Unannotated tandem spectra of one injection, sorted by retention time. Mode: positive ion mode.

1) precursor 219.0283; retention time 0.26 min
119.0196 2
129.0032 8
130.0042 3
141.0037 3
143.0197 6
147.0133 23
148.0156 1
155.0186 4
159.0134 11
160.0190 4
161.0300 8
162.0285 1
165.0240 4
167.0264 2
172.9909 2
173.0318 7
177.0254 25
178.0242 2
190.0494 2
201.0865 2
201.9775 2
219.0317 100

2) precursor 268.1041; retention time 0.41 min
98.1004 6
110.0687 11
120.0712 5
136.0625 100
137.0466 51
138.0422 6
152.0554 49
152.0934 5
161.0342 6
162.0643 5
162.9886 5
177.0657 6
191.0556 7
192.0435 5
197.0908 5
223.0783 5
223.1520 6
224.1043 6
250.0977 8
251.0770 5
253.7860 6
268.1060 55

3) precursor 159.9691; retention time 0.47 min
86.0961 100
98.9780 45
100.0758 45
101.0072 68
101.0633 64
113.0539 53
114.0704 66
116.0695 79
129.1049 42
131.9707 32
133.0316 58
137.9664 62
141.9714 70
142.1236 42
143.0510 47
145.0000 66
157.0214 43
159.9696 92

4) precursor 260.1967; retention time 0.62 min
84.0793 47
84.9613 8
86.0976 15
98.9748 8
114.0681 9
129.1018 23
147.1096 21
157.0991 13
158.0026 9
162.9892 11
168.9324 9
177.0169 13
180.0675 8
189.1175 8
197.1674 11
199.0699 11
203.0808 8
214.9302 15
243.1712 9
244.1123 25
250.0996 9
260.1991 100

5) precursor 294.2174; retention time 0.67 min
129.1109 8
132.1087 6
134.0500 6
138.0518 5
144.0996 12
147.1083 6
152.0422 7
186.0759 6
206.1187 55
207.1306 6
230.1396 10
233.0535 6
237.2273 6
244.0803 6
247.1088 6
248.1476 15
258.1316 10
268.0728 7
276.1450 12
277.1767 8
278.1428 8
294.2198 100

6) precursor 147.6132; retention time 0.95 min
84.0817 5
107.0487 100
108.0536 13
112.1097 9
121.0676 9

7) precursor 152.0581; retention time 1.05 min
82.0636 9
133.0727 4
135.0342 15
136.9773 8
146.0292 9
152.0590 100

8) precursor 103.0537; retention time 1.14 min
79.0172 7
84.0797 11
84.9618 8
85.0244 9
88.0114 8
97.0305 8
103.0545 100

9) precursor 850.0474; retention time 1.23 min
244.1638 5
258.9727 5
328.9722 5
350.9770 5
431.9393 6
481.3273 4
510.5286 4
514.5704 5
543.9535 5
578.5344 5
601.0828 5
675.9683 12
731.4510 5
807.9969 100
808.9976 11
850.0428 43

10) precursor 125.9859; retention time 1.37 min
84.9586 100
102.9379 9
102.9668 11

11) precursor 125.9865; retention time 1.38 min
84.9593 100
97.9912 4
99.0032 11
102.9698 30

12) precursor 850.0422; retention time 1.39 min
120.0782 5
234.9634 4
245.9435 5
324.9347 5
324.9987 4
512.5386 4
543.9747 6
563.9609 7
644.6427 4
655.9742 6
675.9789 13
807.9244 8
807.9974 100
809.0020 12
810.0134 4
850.0400 44

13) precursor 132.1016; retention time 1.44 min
84.9586 17
86.0973 70
88.0147 13
96.0752 9
102.9482 7
104.0590 9
122.0158 9
129.1044 9
132.1035 100

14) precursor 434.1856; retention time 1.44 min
108.0402 3
112.0389 3
127.0859 5
129.1035 4
169.0973 9
170.0613 3
183.1133 3
200.0497 3
201.0719 10
203.1369 6
212.0788 4
247.0812 4
273.1191 3
296.0664 3
306.1285 4
323.1513 5
347.1572 4
375.1356 3
413.0858 3
431.2091 5
432.1610 6
434.1858 100

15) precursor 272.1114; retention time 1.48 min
110.0711 14
114.0680 5
120.0504 6
129.0531 7
130.0889 6
136.0768 9
160.0791 5
165.0533 7
167.0365 7
173.0899 11
175.0889 7
189.1016 6
195.1853 6
213.8343 7
229.0132 6
235.0588 5
241.9981 8
255.1251 7
264.1462 10
265.1550 6
266.9135 6
272.1078 100

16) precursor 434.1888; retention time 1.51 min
127.0861 4
141.1046 1
156.1498 1
159.0606 2
169.0983 10
170.0984 2
183.1140 2
201.0688 4
235.0563 2
257.2014 2
266.1033 2
272.1436 1
289.1734 2
306.1296 4
323.1575 5
325.1584 1
347.1572 2
374.1630 1
392.1807 3
416.1734 2
432.2281 2
434.1884 100

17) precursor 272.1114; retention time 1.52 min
86.0978 5
103.0391 4
119.0802 4
126.0531 4
140.0728 7
155.0094 4
157.1320 8
158.0901 8
162.0861 6
162.9689 5
175.1227 6
182.0887 5
183.0797 7
185.1247 6
187.1427 6
208.0941 5
225.0112 4
238.1568 4
254.1116 4
255.1313 4
263.1091 7
272.1118 100

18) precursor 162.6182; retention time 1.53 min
100.0777 5
107.0521 5
112.1129 4
116.0995 5
120.0779 6
122.0385 5
129.1381 14
137.0594 100
139.1001 8
140.0347 5
146.1641 48
151.0804 5
154.1058 30
158.1835 4

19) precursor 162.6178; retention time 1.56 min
100.0792 5
112.1096 6
129.1397 15
137.0596 100
146.1653 39
147.1729 5
154.1032 18

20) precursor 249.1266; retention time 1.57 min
84.0466 13
84.0807 19
88.0434 12
104.0464 17
110.0740 11
114.0650 23
120.0836 13
121.0838 15
132.1028 18
136.0681 11
150.0569 30
165.0757 11
175.0155 12
185.0893 13
202.1002 24
203.1176 14
204.0852 17
204.1371 11
205.0972 14
227.0381 10
231.0850 11
249.1243 100

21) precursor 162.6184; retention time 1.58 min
100.0766 5
129.1396 13
137.0592 100
138.0639 6
146.1655 33
147.1674 6
151.0766 5

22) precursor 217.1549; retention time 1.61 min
86.0954 16
111.0928 15
113.9639 12
115.0454 16
116.0358 15
120.0772 23
131.0672 14
140.0791 13
144.1024 13
146.0845 13
148.0758 13
152.0704 14
157.1381 12
159.0887 15
171.1480 15
178.0367 12
182.0622 12
184.0659 12
189.0690 23
194.1404 13
202.1338 14
217.1565 100

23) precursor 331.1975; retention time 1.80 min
86.0969 67
90.0511 22
116.0703 26
127.0868 25
130.0854 20
132.1009 53
155.0801 26
169.0935 24
182.0911 19
185.1649 75
186.1237 28
186.1685 20
199.1792 18
200.1032 68
201.0854 31
213.1605 54
214.1184 100
215.1391 19
243.1297 28
313.1835 44
314.1733 30
329.1756 35

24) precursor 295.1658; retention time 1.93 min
86.0957 100
87.1012 13
120.0818 27
127.0900 7
129.0684 7
129.1040 8
136.0765 28
165.0550 18
166.0596 7
166.0872 36
177.1092 8
187.1491 7
191.1162 18
223.1053 8
250.1141 10
250.1545 9
254.1533 22
277.1176 15
285.1074 7
291.1612 10
293.1524 7
295.1667 97

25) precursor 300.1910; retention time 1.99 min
84.0793 17
86.0946 55
114.0639 18
116.0722 17
130.0829 17
137.0597 15
142.0858 16
156.0748 14
169.0980 39
185.1311 18
186.1110 18
197.1059 17
199.1799 23
227.1755 21
229.1552 36
243.1431 19
268.1378 24
282.1467 15
298.1072 15
298.1761 31
298.2109 14
300.1883 100

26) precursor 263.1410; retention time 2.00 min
86.0954 16
90.0115 6
104.0536 30
110.0751 9
119.0506 8
120.0792 89
129.1050 6
132.0996 7
143.1146 5
148.0736 6
150.0596 10
166.0870 7
170.0520 6
177.0582 16
187.0852 7
188.0699 19
205.1030 8
211.0859 7
240.1353 7
245.0821 6
253.1669 8
263.1402 100

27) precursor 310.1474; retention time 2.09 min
85.0094 3
86.0888 3
120.0840 2
129.1000 3
137.0575 5
146.0265 23
146.0665 3
147.0298 3
147.1128 3
148.0269 4
167.0824 2
180.0769 4
192.0639 2
208.0258 2
223.1000 2
247.0933 2
262.1372 3
263.1472 2
273.0788 7
301.1476 2
308.1762 8
310.1461 100

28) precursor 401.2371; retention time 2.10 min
86.0976 13
129.1004 9
155.0825 7
157.0948 7
171.1528 18
173.1244 10
175.1275 9
187.1052 50
189.1290 12
201.1231 7
203.1343 7
215.1381 14
229.1539 100
230.1561 11
244.1267 9
257.1548 8
302.1683 23
302.6682 7
381.1668 9
399.2315 13
399.2634 8
401.2414 24

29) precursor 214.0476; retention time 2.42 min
84.9614 11
86.0955 10
87.0963 9
97.0292 10
107.0729 9
116.0608 9
120.0824 10
135.1053 9
139.0152 12
144.0023 10
154.0141 9
163.9927 12
164.0293 9
177.1294 9
181.0666 11
190.0699 9
190.1171 9
192.1242 9
193.0889 9
193.1287 10
202.1149 9
214.0455 100

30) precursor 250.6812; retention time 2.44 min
84.0788 8
86.0965 100
87.1001 12
95.0821 9
123.0564 16
130.1058 7
132.0978 11
133.0775 8
147.0428 8
147.0623 9
175.0979 8
175.1301 12
183.1450 8
184.1233 11
211.1543 37
225.0920 8
226.0945 12
228.1814 8
232.1220 15
240.9314 9
249.1115 26
249.1527 15

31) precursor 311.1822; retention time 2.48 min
81.0703 5
86.0978 7
91.0565 5
120.0831 8
136.0816 5
156.0740 6
173.1276 7
175.1173 11
192.0827 8
239.1707 8
244.1680 7
247.1514 5
265.1131 5
265.2608 6
270.7289 5
292.2426 5
293.1744 9
300.0945 6
301.6746 7
309.1229 7
309.1852 12
311.1801 100

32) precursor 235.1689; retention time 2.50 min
86.0963 16
94.0768 10
99.0465 14
99.0849 10
107.0840 21
110.0734 9
119.0864 22
120.0806 14
121.1041 21
129.1014 16
135.0795 10
135.1177 11
175.1209 18
175.1474 15
191.1383 9
201.1355 9
205.1192 10
212.1472 13
217.0668 9
218.0857 16
229.0718 15
235.1677 100

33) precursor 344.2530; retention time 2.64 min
84.0803 14
86.0954 74
116.0690 11
132.0999 17
147.1154 10
165.0909 9
183.1506 27
185.1660 66
187.1424 19
211.1512 14
213.1597 100
214.1630 14
215.1356 23
227.1716 11
229.1569 44
233.1524 17
243.0957 9
245.1843 13
285.0809 9
342.1768 9
342.2386 56
344.2561 52

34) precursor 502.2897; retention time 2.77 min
86.0937 11
120.0851 7
137.0606 21
165.0649 6
185.1639 8
229.1548 6
235.1459 12
236.1288 52
250.1436 7
263.1386 7
272.1659 7
276.1377 10
279.1297 6
294.1469 10
306.2199 8
307.2036 8
324.2374 10
357.1439 6
485.2598 8
485.2854 6
500.2726 22
502.2895 100

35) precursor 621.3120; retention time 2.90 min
86.0964 26
120.0793 12
129.1017 7
132.0990 13
136.0753 25
159.0882 9
184.1060 8
199.1782 19
208.9711 8
227.1805 16
233.0909 9
235.0850 12
245.1810 7
295.1668 10
332.1359 9
388.2471 8
528.2691 8
612.3001 12
618.2859 12
618.3341 15
619.3116 26
621.3103 100

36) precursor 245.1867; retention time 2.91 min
84.0837 4
86.0953 99
114.0609 4
133.1035 5
135.0855 4
164.0703 5
178.0815 5
198.1401 5
201.1441 4
209.1397 4
213.0809 4
214.1030 5
222.0335 5
223.0900 7
225.0932 5
227.1303 5
227.1684 9
241.0983 4
245.1877 100

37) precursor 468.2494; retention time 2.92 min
86.0947 25
110.0703 23
120.0789 14
131.0524 12
147.0438 38
166.0816 12
177.0554 67
203.1195 12
204.1034 16
225.1300 14
229.1516 28
234.1122 24
274.1943 12
275.1794 15
292.1918 19
322.2129 49
327.1266 16
451.9115 13
465.7799 12
466.1962 12
466.2433 12
468.2457 100

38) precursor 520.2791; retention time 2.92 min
86.0941 26
110.0698 17
120.0803 26
147.0793 15
159.0942 21
173.1248 14
179.0512 13
201.1192 16
206.1166 42
207.1230 15
211.1423 14
263.1411 19
288.1328 15
317.1244 16
320.1584 17
361.1028 16
474.2685 16
517.3159 15
518.1584 17
518.2842 22
518.5079 14
520.2825 100

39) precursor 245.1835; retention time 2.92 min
86.0956 100
93.0724 8
121.1007 4
163.1495 10
173.1338 4
190.0777 4
191.1442 6
198.1483 6
199.1805 5
206.1296 5
209.1538 35
224.1237 5
227.1665 20
228.1671 11
238.0978 5
245.1819 64

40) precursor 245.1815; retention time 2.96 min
84.0761 7
86.0963 100
87.1009 6
107.0720 6
109.0998 7
117.0663 7
121.1023 9
132.0971 17
156.0793 6
163.1492 15
170.1352 8
183.0405 7
190.0615 6
191.1423 17
199.1865 8
209.1514 35
210.1544 14
217.1992 6
221.1577 6
227.1652 40
228.1716 10
238.8206 6

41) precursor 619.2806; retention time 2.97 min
84.0438 20
120.0809 18
136.0744 45
159.0911 32
187.0878 19
189.0877 24
197.0778 21
199.1817 30
201.1262 36
214.1624 23
243.1151 16
291.1164 20
296.0961 16
313.1941 16
321.1763 16
345.1486 23
352.1281 22
505.2315 18
556.2557 25
616.3821 16
617.3497 27
619.2816 100

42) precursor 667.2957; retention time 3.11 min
120.0823 9
140.0714 18
204.0641 14
268.1208 12
273.1223 17
303.1343 36
321.1449 100
322.1485 17
353.1131 19
354.1236 10
385.1305 10
478.1995 10
494.1903 26
495.1930 22
510.2261 12
526.2178 58
635.2781 15
649.2955 10
664.3550 16
665.2794 14
665.3355 9
667.2956 18

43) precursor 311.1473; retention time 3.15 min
86.0954 9
95.0840 5
107.0488 6
121.0987 6
183.0652 5
189.0537 6
213.0704 5
219.1219 5
260.1010 7
265.2529 6
283.1986 5
285.0089 6
293.1403 12
293.6792 6
294.1368 7
295.0629 6
301.0931 6
303.1468 7
309.0583 5
309.1285 7
309.1918 8
311.1483 100

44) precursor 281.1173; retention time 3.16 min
84.0815 25
86.0994 29
125.0016 10
161.0605 16
168.0691 10
172.0970 18
173.0642 13
187.0758 16
187.1395 11
198.0431 27
206.0897 11
223.1778 13
225.0456 10
225.1974 13
234.0906 13
258.1283 10
264.7076 18
269.0902 10
270.1821 12
274.1590 12
279.1606 11
281.1155 100

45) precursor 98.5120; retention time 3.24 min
77.9998 14
86.0094 13
87.0050 100
90.9449 9
96.0080 68
97.0064 11

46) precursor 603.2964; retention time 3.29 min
132.1017 20
171.1156 24
177.0504 19
213.0844 40
215.1359 38
217.1350 78
221.0755 20
243.1404 19
272.1609 18
301.0695 24
302.1428 31
373.1946 26
400.1120 20
437.2148 22
446.1800 24
454.2503 19
533.0204 21
577.8258 21
601.2056 20
601.2965 36
601.3542 31
603.2973 100

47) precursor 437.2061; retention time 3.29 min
86.0964 9
120.0908 10
137.0578 11
161.0603 5
178.1207 5
187.1118 12
191.0364 8
219.1412 6
220.1118 5
255.0623 6
269.1595 6
297.2315 5
311.9648 5
321.1430 8
331.1641 8
357.1859 6
415.2142 6
434.7144 6
435.2107 6
435.2473 6
435.3491 6
437.2055 100

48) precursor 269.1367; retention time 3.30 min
76.0384 6
122.0367 6
153.0982 8
157.0787 10
161.0925 7
163.1137 7
170.1037 6
177.7959 6
178.1341 6
181.9787 6
183.0712 6
189.0838 6
197.0617 10
198.1077 6
222.1233 6
222.1774 9
223.1526 6
247.1032 7
250.1568 7
251.1592 6
259.1410 8
269.1340 100

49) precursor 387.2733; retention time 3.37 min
205.1321 100
206.1351 10
385.1504 8
385.2188 12

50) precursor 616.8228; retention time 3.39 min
120.0816 53
182.0924 25
199.1838 50
215.0801 27
215.1404 50
227.1446 26
239.1123 37
258.1250 26
314.1425 24
377.2281 24
415.2097 25
419.1628 24
421.1478 22
449.2201 29
456.2649 27
480.1989 29
486.2950 22
519.2150 27
520.2703 30
603.2617 24
614.2561 34
616.8246 100

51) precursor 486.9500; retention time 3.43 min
86.0950 7
120.0784 20
155.0798 9
156.0773 8
157.0834 10
163.0601 6
171.1116 8
191.1176 15
199.1788 12
213.1002 7
219.1166 9
229.1202 8
229.1535 17
251.0642 8
251.0976 18
414.2483 23
435.1459 9
453.2979 7
484.2106 9
484.3008 100
485.1891 10
485.3056 38

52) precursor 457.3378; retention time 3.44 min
86.0947 54
116.0678 19
120.0824 28
150.0653 16
166.0893 30
170.0647 22
177.0516 17
185.1638 42
201.1258 16
213.1580 50
215.1655 16
227.1732 18
229.1624 27
245.1833 96
252.1519 20
274.1055 24
326.2460 16
358.1758 19
448.3010 17
455.2112 21
455.2758 21
457.3407 100

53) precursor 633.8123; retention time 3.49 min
86.0966 15
87.1002 6
110.0696 6
120.0824 12
178.1087 6
185.1682 14
199.1084 11
213.1598 21
227.1039 17
267.1237 9
270.1815 18
389.2587 8
397.2181 7
417.2541 7
418.2533 11
441.1919 8
552.2372 12
556.2438 9
584.2460 8
630.8472 7
631.3808 8
633.8099 100

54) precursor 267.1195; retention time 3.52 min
120.0091 11
125.0693 11
156.0724 10
166.0898 12
179.0145 12
180.0981 12
188.1070 16
191.1501 10
203.1448 10
207.0965 10
219.1100 14
224.0531 10
231.1373 14
243.1257 9
244.1600 13
245.1907 13
249.1752 14
252.0548 11
258.1100 11
259.1660 9
265.0927 12
267.1212 100

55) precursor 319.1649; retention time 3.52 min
134.0597 14
148.0757 40
166.0446 6
166.0864 100
167.0921 10
194.0820 44
195.0807 10
256.0979 9
257.0966 6
259.1398 8
273.1651 22
274.1073 9
274.1842 7
291.1728 10
292.1720 8
294.8170 5
299.1461 7
301.1549 91
302.1003 12
302.1567 12
317.2181 7
319.1670 89

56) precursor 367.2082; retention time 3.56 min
86.0961 12
151.0742 12
157.0990 7
161.1272 11
217.0239 11
241.0081 9
264.1347 9
268.0499 8
281.0856 8
285.1569 7
301.1581 10
307.7754 9
309.0826 8
325.1646 9
329.1744 8
336.1740 8
338.2192 9
353.2335 7
365.1040 8
365.1617 15
365.1950 10
367.2068 100

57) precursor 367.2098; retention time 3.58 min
105.0723 10
125.0783 12
136.0800 10
146.0759 8
166.0911 8
185.1344 8
196.1082 8
226.1736 12
235.1211 9
244.0884 11
244.1781 8
258.1874 11
277.1107 10
297.0931 9
305.6673 12
329.1722 17
349.1570 8
358.0475 9
359.1231 12
362.2104 9
365.2064 16
367.2101 100

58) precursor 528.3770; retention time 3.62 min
86.0976 60
150.0568 21
156.0768 20
157.1351 100
175.1104 22
181.0470 20
185.1283 40
207.1190 23
213.1104 24
222.0761 22
253.1090 21
258.0097 20
280.1510 25
284.1937 91
285.2020 36
344.2603 20
369.2852 24
397.2844 95
512.2703 23
525.2393 34
526.2473 33
528.3753 75

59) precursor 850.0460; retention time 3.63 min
171.1150 6
181.0513 5
202.1332 5
343.1005 7
369.1329 5
369.1958 5
464.1034 5
479.2660 8
481.1659 5
490.2364 8
543.9628 5
547.3207 5
564.1977 6
655.9697 5
669.6464 6
671.4107 5
675.9764 14
740.0583 6
808.0052 100
809.0127 18
810.0106 7
850.0586 33

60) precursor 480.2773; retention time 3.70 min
86.0944 50
126.0229 61
145.1042 58
159.1195 56
199.1525 41
208.0623 56
213.1585 37
237.1669 53
251.0988 48
277.1145 39
295.1244 74
301.1118 35
319.2439 59
337.2550 100
460.2552 42
461.2529 51
462.2652 97
463.2758 80
469.2463 42
477.7506 59
478.2492 35
478.3074 49

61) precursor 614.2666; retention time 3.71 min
148.0022 38
227.1447 8
337.2546 51
338.2557 12
395.2523 15
462.2666 100
463.2661 21
480.2771 22
484.2498 21
498.2867 37
499.2595 11
500.2154 7
502.2624 26
516.2952 9
517.2623 12
517.7611 8
518.2246 9
520.2685 59
534.2202 7
536.2324 30
538.2814 13
593.3223 8

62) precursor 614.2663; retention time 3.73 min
148.0047 48
199.1493 21
319.2389 13
337.2546 38
338.2557 18
395.2546 25
462.2689 80
463.2765 29
480.2784 28
481.2430 15
484.2467 40
498.2898 68
500.2099 31
502.2614 37
503.2665 14
517.2499 13
518.2303 22
520.2684 100
536.2336 41
537.2523 17
538.2781 21
596.2566 14

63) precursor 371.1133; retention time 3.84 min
112.1126 11
113.0975 11
130.0667 31
147.1164 13
181.0460 16
211.1228 11
227.1206 15
233.0789 11
251.1746 13
258.1011 12
311.0831 21
325.1842 13
325.2029 15
328.0857 15
335.1884 12
335.2234 15
338.2201 12
353.1479 13
354.1426 13
365.1741 11
369.2142 32
371.1099 100

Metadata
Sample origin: Mus musculus
Mass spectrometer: maXis
Run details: antibiotics: none; time: 2-3 months; strain: FVB; material: feces; extract: ethanol-water (9:1); method: reverse phase C18, ESI positive, maXis Impact HD; treatment: normal chow diet
Study: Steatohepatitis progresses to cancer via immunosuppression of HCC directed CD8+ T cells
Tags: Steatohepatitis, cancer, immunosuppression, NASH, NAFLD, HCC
